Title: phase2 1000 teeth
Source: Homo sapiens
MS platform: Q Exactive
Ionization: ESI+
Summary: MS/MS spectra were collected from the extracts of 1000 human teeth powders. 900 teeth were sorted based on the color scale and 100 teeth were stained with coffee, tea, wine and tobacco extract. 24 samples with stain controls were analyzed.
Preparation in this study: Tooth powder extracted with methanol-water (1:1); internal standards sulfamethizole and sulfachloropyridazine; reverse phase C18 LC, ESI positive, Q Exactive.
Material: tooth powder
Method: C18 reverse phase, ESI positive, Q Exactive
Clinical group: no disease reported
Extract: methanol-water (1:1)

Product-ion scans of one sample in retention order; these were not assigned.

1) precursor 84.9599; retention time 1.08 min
84.9599	100
81.8708	1

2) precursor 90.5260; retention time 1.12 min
88.0233	45
79.0182	100

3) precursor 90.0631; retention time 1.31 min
90.0632	11
88.0234	41
87.0041	5
79.0182	100

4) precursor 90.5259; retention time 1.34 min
88.0233	31
79.0182	100

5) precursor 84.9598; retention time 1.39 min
85.0843	4
85.0762	17
85.0650	5
85.0477	12
85.0399	19
85.0286	11
84.9599	100
83.8649	1

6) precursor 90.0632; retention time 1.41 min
90.0632	8
88.0234	45
87.0042	4
79.0182	100

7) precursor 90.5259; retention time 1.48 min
88.0233	44
79.0182	100

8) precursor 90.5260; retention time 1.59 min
90.5259	3
88.0234	51
79.0182	100
76.5154	20

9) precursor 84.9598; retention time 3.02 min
85.0762	22
85.0651	4
85.0480	9
85.0398	21
85.0286	4
84.9599	100

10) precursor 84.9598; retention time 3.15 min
85.0841	5
85.0764	30
85.0648	6
85.0478	10
85.0399	40
85.0287	7
84.9599	100

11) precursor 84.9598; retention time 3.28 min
84.9599	100
76.9389	3

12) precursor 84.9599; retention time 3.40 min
85.0763	24
85.0479	10
85.0398	26
85.0287	5
84.9599	100

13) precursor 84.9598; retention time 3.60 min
85.0761	19
85.0648	4
85.0478	7
85.0398	29
84.9599	100

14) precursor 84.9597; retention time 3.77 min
85.0843	4
85.0761	33
85.0478	6
85.0399	34
84.9600	100

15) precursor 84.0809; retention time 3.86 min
84.0810	41
84.0446	100

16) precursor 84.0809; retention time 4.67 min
84.0810	48
84.0446	100
83.4233	2

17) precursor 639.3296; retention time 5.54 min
639.3284	21
347.1623	100
325.1800	24

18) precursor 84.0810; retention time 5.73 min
84.0809	42
84.0556	14
84.0446	100

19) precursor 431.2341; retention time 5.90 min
431.2335	4
375.1725	100
319.1096	71
263.0469	73

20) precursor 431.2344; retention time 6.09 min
431.2357	4
375.1727	100
319.1097	81
263.0470	80

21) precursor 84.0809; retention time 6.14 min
84.0810	36
84.0557	15
84.0447	100

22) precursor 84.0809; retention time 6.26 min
84.0810	100
75.4275	3

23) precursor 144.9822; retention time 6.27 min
144.9823	8
121.9663	100
103.9557	12
100.1122	23

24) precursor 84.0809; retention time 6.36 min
84.0810	51
84.0558	18
84.0446	100
82.7255	2

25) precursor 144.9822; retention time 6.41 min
144.9824	7
121.9663	100
103.9557	14
100.1122	21

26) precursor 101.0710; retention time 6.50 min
101.1155	5
101.1079	5
101.0791	18
101.0713	100
101.0349	12

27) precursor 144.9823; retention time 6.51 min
144.9823	7
121.9663	100
103.9557	12
100.1122	20

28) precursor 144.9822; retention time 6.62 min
144.9823	7
121.9663	100
103.9557	14
100.1122	22

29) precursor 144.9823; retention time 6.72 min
144.9824	7
121.9664	100
103.9557	13
100.1122	19

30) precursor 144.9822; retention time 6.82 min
144.9824	7
121.9663	100
103.9557	13
100.1122	18
